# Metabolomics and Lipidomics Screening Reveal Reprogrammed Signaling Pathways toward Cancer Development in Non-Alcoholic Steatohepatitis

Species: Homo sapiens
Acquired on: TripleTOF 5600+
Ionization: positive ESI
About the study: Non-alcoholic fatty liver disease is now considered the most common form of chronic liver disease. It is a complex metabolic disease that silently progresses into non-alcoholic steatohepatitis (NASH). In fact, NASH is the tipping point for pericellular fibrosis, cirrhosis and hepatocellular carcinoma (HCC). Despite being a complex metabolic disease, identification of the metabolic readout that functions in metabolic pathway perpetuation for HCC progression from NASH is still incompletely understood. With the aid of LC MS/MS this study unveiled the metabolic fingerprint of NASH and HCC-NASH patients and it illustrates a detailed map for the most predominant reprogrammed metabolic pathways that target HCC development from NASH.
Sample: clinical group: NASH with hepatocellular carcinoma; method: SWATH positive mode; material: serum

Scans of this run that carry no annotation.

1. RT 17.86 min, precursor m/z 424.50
m/z | 319.2837 | 85.0280 | 357.2404 | 395.2991 | 413.2980 | 336.3137 | 320.2866 | 151.0936 | 409.2114 | 279.2309 | 133.0873 | 409.2997 | 403.2531 | 404.2457
Abund | 100.00 | 52.12 | 35.44 | 27.27 | 26.31 | 25.66 | 24.62 | 23.96 | 22.08 | 21.40 | 18.76 | 18.28 | 17.24 | 16.65

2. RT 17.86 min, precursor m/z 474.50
m/z | 184.0726 | 104.1055 | 445.1211 | 341.0166 | 447.3435 | 429.0897 | 429.3398 | 185.0750 | 459.1778 | 465.3542 | 461.3010 | 446.1166 | 463.3277 | 342.0192
Abund | 100.00 | 20.85 | 16.61 | 16.30 | 13.56 | 11.07 | 8.51 | 8.18 | 7.63 | 7.48 | 7.31 | 7.16 | 6.02 | 5.95

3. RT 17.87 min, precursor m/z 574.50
m/z | 561.3331 | 560.3083 | 570.3472 | 562.3276 | 571.3607 | 567.1632 | 563.3303 | 559.3011 | 550.3044 | 501.2391 | 227.2004 | 564.3355 | 184.0755 | 569.3018
Abund | 100.00 | 97.95 | 53.86 | 45.07 | 23.84 | 22.41 | 22.03 | 20.84 | 18.86 | 17.79 | 16.86 | 15.23 | 12.78 | 12.16

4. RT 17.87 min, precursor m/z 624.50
m/z | 616.1781 | 610.1826 | 611.1852 | 612.1810 | 617.1793 | 355.0719 | 621.3628 | 613.1880 | 227.2009 | 608.3152 | 356.0732 | 606.3731 | 221.0834 | 557.1664
Abund | 100.00 | 64.70 | 53.66 | 38.09 | 37.74 | 37.28 | 26.78 | 16.30 | 16.19 | 16.00 | 13.53 | 13.51 | 13.12 | 12.27

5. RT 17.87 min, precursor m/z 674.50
m/z | 616.1740 | 665.3914 | 657.3623 | 617.1775 | 371.1100 | 654.1277 | 429.0894 | 666.3945 | 655.1322 | 430.0869 | 614.1924 | 618.1798 | 653.3930 | 341.0200
Abund | 100.00 | 54.20 | 34.55 | 31.40 | 27.32 | 25.22 | 24.56 | 18.55 | 17.88 | 17.83 | 17.76 | 16.94 | 16.50 | 16.26

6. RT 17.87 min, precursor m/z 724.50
m/z | 709.4136 | 371.1086 | 710.3978 | 705.4124 | 655.1337 | 560.3097 | 715.4902 | 708.4557 | 718.4899 | 712.2018 | 717.4249 | 703.2691 | 611.1397 | 711.3909
Abund | 100.00 | 50.49 | 48.10 | 29.20 | 28.93 | 27.64 | 26.54 | 25.46 | 24.49 | 22.69 | 22.60 | 22.46 | 21.94 | 21.72

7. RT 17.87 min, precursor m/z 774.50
m/z | 753.4407 | 758.2089 | 768.4720 | 759.2231 | 760.2183 | 756.4509 | 766.4724 | 759.4334 | 761.2274 | 754.4208 | 371.1003 | 759.5134 | 755.4521 | 757.3282
Abund | 100.00 | 75.39 | 61.28 | 56.40 | 47.88 | 35.91 | 35.60 | 32.18 | 25.81 | 24.77 | 24.65 | 22.91 | 21.84 | 20.02

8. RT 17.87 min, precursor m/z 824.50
m/z | 804.5651 | 534.3059 | 820.5576 | 805.5489 | 812.4803 | 824.4921 | 810.5374 | 806.5696 | 806.3987 | 809.3945 | 801.4665 | 821.5598 | 822.4662 | 816.5381
Abund | 100.00 | 35.42 | 29.03 | 26.66 | 24.63 | 23.46 | 23.24 | 22.51 | 21.70 | 21.08 | 20.86 | 20.58 | 19.89 | 19.75

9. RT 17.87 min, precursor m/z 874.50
m/z | 861.3621 | 560.3081 | 870.5843 | 869.4045 | 534.2927 | 869.5306 | 616.1862 | 857.5271 | 863.4689 | 859.5056 | 867.4222 | 864.5566 | 871.4185 | 864.4856
Abund | 100.00 | 90.67 | 89.89 | 80.42 | 77.69 | 73.34 | 69.87 | 66.26 | 63.87 | 59.18 | 57.42 | 57.28 | 55.18 | 52.73

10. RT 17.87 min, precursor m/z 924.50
m/z | 616.1797 | 475.1592 | 902.5626 | 914.4747 | 904.4958 | 907.5327 | 905.6224 | 911.0880 | 696.3842 | 754.3392 | 919.5677 | 915.5463 | 535.2994 | 918.4389
Abund | 100.00 | 98.58 | 98.49 | 90.09 | 83.45 | 80.86 | 74.02 | 68.02 | 65.14 | 65.09 | 62.60 | 62.30 | 62.21 | 62.11

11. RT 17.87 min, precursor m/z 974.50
m/z | 965.3018 | 964.3102 | 616.1799 | 534.2969 | 951.5573 | 972.6141 | 475.1569 | 959.4349 | 958.5564 | 957.5043 | 617.1699 | 961.6583 | 954.3300 | 968.6319
Abund | 100.00 | 97.27 | 59.38 | 58.50 | 56.40 | 52.73 | 51.22 | 49.68 | 48.14 | 45.14 | 42.21 | 41.36 | 34.08 | 32.74

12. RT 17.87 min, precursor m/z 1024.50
m/z | 1004.6346 | 560.3035 | 1003.2464 | 1002.6163 | 1010.5754 | 518.3147 | 534.2966 | 1020.5568 | 1012.8326 | 1001.5518 | 475.1471 | 1018.4467 | 1015.2251 | 1006.3173
Abund | 100.00 | 56.88 | 55.22 | 49.90 | 44.60 | 39.75 | 39.31 | 39.21 | 36.99 | 36.79 | 35.84 | 33.64 | 33.33 | 33.18
